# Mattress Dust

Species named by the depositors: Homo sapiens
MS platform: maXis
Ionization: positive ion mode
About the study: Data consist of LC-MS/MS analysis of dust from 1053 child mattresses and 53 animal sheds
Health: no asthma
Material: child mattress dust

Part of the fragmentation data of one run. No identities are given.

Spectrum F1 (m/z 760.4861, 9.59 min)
(760.485; 100), (166.086; 6), (144.077; 6), (377.216; 5), (758.517; 4), (421.235; 3), (269.277; 3), (188.102; 3)

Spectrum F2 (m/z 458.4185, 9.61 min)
(339.324; 100), (340.329; 28), (458.416; 15), (341.332; 6), (325.310; 6)

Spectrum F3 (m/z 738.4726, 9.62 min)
(738.474; 100), (735.516; 10), (736.525; 8), (166.089; 5), (377.217; 4), (421.239; 4), (289.164; 3), (133.086; 3), (144.076; 3)

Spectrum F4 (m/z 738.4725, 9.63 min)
(738.471; 100), (735.523; 13), (736.524; 12), (144.074; 8), (232.123; 5)

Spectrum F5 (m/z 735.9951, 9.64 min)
(133.084; 100), (144.078; 70), (177.110; 70), (210.110; 58), (166.089; 50), (221.138; 39)

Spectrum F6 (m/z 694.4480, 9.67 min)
(694.445; 100), (691.494; 31), (692.500; 17), (177.111; 5), (133.085; 3), (333.173; 3), (221.141; 3), (144.076; 2)

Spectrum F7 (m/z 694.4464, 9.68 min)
(694.446; 100), (691.495; 18), (692.499; 15), (144.075; 5), (133.084; 4), (166.091; 3), (421.230; 3), (131.067; 2), (210.111; 2), (333.183; 2)

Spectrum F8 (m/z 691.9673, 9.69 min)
(133.088; 100), (421.242; 84), (177.107; 82), (210.118; 77), (144.074; 67), (166.088; 65), (333.191; 59)

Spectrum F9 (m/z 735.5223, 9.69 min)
(735.520; 100)

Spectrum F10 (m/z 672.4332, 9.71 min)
(672.434; 100), (144.075; 4), (133.084; 3), (166.088; 3), (377.210; 2), (177.110; 2), (232.128; 2), (669.931; 1), (669.423; 1)

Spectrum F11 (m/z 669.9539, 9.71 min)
(166.091; 100), (133.086; 100), (144.076; 91), (333.183; 75), (265.160; 61), (210.120; 54), (377.211; 52), (177.111; 44), (421.242; 43), (188.101; 36)

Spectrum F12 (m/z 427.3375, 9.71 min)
(427.336; 100), (339.319; 12), (311.294; 5)

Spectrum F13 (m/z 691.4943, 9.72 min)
(691.496; 100)

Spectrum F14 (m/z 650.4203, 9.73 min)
(650.419; 100), (647.467; 41), (648.472; 31), (166.089; 3), (177.113; 3), (377.216; 3), (133.084; 3), (188.101; 3), (647.920; 2)

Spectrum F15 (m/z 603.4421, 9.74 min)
(603.443; 100)

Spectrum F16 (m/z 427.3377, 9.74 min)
(427.337; 100), (339.324; 34), (340.327; 12), (311.287; 5)

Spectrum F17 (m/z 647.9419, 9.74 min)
(333.186; 100), (177.112; 97), (133.086; 80), (144.076; 75), (188.101; 57), (210.116; 42), (441.314; 40)

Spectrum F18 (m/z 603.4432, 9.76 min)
(603.442; 100)

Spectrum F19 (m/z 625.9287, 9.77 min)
(177.111; 100), (144.076; 92), (133.086; 86), (188.103; 66), (166.090; 53), (377.213; 47), (421.240; 46), (375.202; 45), (333.189; 42), (441.310; 42)

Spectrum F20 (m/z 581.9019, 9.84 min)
(311.292; 100), (199.131; 76), (144.073; 53), (283.259; 33), (133.087; 30), (499.266; 25), (177.111; 24), (166.089; 19), (377.218; 18), (200.137; 15)

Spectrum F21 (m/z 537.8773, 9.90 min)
(177.111; 100), (133.085; 90), (166.088; 80), (377.208; 68), (221.134; 59), (421.247; 49)

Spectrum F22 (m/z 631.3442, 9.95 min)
(631.345; 100), (511.394; 7), (551.385; 5), (512.398; 3)

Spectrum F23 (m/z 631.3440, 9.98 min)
(631.344; 100), (511.392; 7)

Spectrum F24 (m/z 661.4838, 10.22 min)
(661.483; 100), (660.462; 6), (661.580; 2)

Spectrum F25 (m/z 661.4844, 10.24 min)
(661.485; 100), (641.417; 2)

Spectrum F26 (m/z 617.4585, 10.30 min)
(617.458; 100), (597.381; 3)

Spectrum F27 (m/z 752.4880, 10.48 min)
(752.487; 100), (188.099; 7), (166.086; 6), (133.088; 5), (144.074; 4), (210.112; 4), (232.129; 4)

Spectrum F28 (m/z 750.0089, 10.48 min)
(177.109; 100), (144.076; 78), (377.214; 32), (210.118; 30), (133.087; 29), (117.094; 28)

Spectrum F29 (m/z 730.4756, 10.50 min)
(730.474; 100), (144.076; 10), (177.113; 8), (133.085; 7), (166.087; 7), (419.215; 3)

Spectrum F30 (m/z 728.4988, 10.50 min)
(144.074; 100), (133.085; 68), (377.214; 62), (166.083; 60), (177.112; 58), (188.102; 53), (483.358; 42), (210.113; 41), (314.237; 37)

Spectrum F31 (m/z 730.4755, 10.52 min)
(730.475; 100), (144.076; 7), (166.090; 7), (455.339; 6), (133.085; 5)

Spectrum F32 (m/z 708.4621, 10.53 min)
(708.462; 100), (144.077; 6), (133.085; 4), (177.111; 4), (377.213; 3), (210.115; 3), (166.089; 2), (378.215; 2), (188.103; 2)

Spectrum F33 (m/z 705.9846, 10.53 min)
(166.089; 100), (144.076; 98), (421.235; 65), (133.084; 64), (188.102; 56), (177.110; 55), (221.134; 49), (333.189; 46), (178.116; 38), (232.129; 38)

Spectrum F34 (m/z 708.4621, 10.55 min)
(708.461; 100), (177.112; 6), (188.101; 5), (144.075; 5), (421.241; 4), (133.082; 4), (377.214; 4), (166.089; 3), (210.115; 3)

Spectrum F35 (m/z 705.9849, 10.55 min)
(133.088; 100), (144.075; 92), (188.099; 75), (177.113; 71), (377.212; 55), (333.190; 44), (421.240; 42)

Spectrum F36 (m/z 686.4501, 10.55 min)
(686.449; 100), (133.086; 6), (144.077; 5), (421.245; 3), (485.345; 3), (333.190; 3), (377.205; 3), (465.269; 2), (188.097; 2)

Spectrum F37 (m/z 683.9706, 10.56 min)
(177.112; 100), (133.086; 63), (144.075; 48), (657.370; 42), (166.088; 38), (188.101; 36), (210.112; 28), (377.218; 25), (421.237; 25), (221.140; 23)

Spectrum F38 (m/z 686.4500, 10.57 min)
(686.449; 100), (144.077; 6), (133.087; 6), (166.088; 4), (333.190; 3), (177.112; 3), (188.101; 2), (421.241; 2), (221.138; 2), (613.340; 2)

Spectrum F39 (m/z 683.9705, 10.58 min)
(144.076; 100), (166.088; 88), (133.085; 86), (177.112; 54), (333.186; 52), (657.364; 47), (377.213; 43), (199.096; 38), (175.094; 36), (188.107; 35)

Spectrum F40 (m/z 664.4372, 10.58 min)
(664.436; 100), (133.085; 8), (377.211; 5), (177.111; 4), (144.073; 3)

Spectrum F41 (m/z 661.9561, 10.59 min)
(133.086; 100), (177.110; 99), (188.100; 63), (333.189; 51), (377.212; 44), (166.087; 41), (144.079; 34), (221.140; 29), (507.264; 26), (657.358; 25)

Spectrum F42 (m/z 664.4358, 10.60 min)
(664.435; 100), (144.075; 4), (133.085; 4), (421.243; 2), (177.109; 2), (377.211; 2), (657.371; 2), (232.127; 2), (419.227; 2), (393.203; 2)

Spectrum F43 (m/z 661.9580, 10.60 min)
(133.085; 100), (188.103; 74), (177.111; 61), (144.075; 47), (166.092; 45), (421.236; 39), (377.213; 38), (265.164; 35), (457.312; 28), (221.137; 28)

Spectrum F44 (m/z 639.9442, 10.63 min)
(144.076; 100), (166.089; 81), (133.085; 77), (177.110; 62), (377.215; 42), (188.102; 41), (333.188; 39), (421.247; 28), (311.297; 25), (102.068; 23)

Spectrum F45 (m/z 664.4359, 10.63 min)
(664.435; 100), (177.114; 4), (144.076; 4)

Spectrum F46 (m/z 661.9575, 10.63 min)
(659.466; 100), (133.086; 51), (144.075; 48), (166.087; 41), (177.114; 41), (309.274; 34), (311.290; 33)

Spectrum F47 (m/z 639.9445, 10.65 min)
(133.085; 100), (177.111; 91), (166.088; 79), (144.075; 70), (377.210; 40), (188.100; 36), (485.341; 35), (333.189; 33), (311.290; 32)

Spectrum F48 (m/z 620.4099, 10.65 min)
(620.410; 100), (144.077; 4), (210.115; 3), (419.223; 3), (177.112; 3), (221.139; 2), (166.090; 2), (377.211; 2), (188.103; 2), (421.233; 2)

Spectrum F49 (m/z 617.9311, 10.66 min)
(615.442; 100), (133.085; 65), (144.076; 53), (377.213; 53), (177.110; 53), (166.088; 41), (333.185; 36), (421.240; 32), (232.126; 30), (483.371; 27)

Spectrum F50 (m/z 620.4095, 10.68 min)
(620.410; 100), (144.077; 7), (133.086; 4), (377.216; 4), (177.111; 3), (289.165; 3), (188.101; 3), (166.089; 3), (617.460; 2), (333.186; 2)

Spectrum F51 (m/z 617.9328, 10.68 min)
(615.444; 100), (133.086; 88), (144.076; 73), (177.110; 72), (333.190; 50), (166.089; 43), (377.210; 35), (221.140; 30), (188.100; 27), (289.162; 25)

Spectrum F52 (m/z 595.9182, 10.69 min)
(144.075; 100), (133.086; 76), (166.090; 65), (177.112; 56), (221.138; 49), (377.215; 43), (569.319; 37), (333.186; 30), (188.101; 24), (378.215; 24)

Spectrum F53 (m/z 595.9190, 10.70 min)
(133.085; 100), (177.113; 78), (144.074; 65), (166.088; 57), (377.211; 41), (188.101; 37), (421.233; 34), (569.315; 25), (525.281; 24), (557.407; 21)

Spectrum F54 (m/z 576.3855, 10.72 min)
(576.382; 100), (166.090; 6), (133.085; 5), (144.084; 4), (177.108; 4), (537.302; 3), (188.105; 3), (333.182; 3), (377.220; 3), (421.228; 3)

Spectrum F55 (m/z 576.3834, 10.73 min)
(576.383; 100), (569.306; 4), (221.138; 3), (133.085; 3), (377.210; 2), (421.242; 2), (144.077; 2), (166.088; 2), (188.100; 2), (537.314; 2)

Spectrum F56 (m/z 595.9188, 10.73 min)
(144.076; 100), (166.088; 87), (177.112; 51)

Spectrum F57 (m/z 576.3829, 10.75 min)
(576.382; 100), (144.077; 8), (133.090; 6), (333.191; 6), (377.207; 5)

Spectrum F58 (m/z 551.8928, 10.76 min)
(133.085; 100), (166.089; 45), (144.076; 34), (177.110; 34), (199.092; 29), (221.141; 28), (188.098; 24), (333.184; 21), (117.093; 21)

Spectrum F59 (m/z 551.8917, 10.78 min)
(133.085; 100), (177.113; 91), (525.286; 75), (221.141; 73), (166.089; 49), (377.215; 47), (178.116; 43)

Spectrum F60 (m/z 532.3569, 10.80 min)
(532.355; 100), (144.076; 7), (177.111; 6), (221.138; 5), (525.283; 4), (333.186; 4), (377.215; 4), (421.238; 3)

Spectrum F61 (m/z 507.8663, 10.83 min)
(133.086; 100), (482.262; 71), (421.237; 70), (144.078; 62), (333.188; 57), (177.111; 57), (377.208; 57), (221.138; 55)
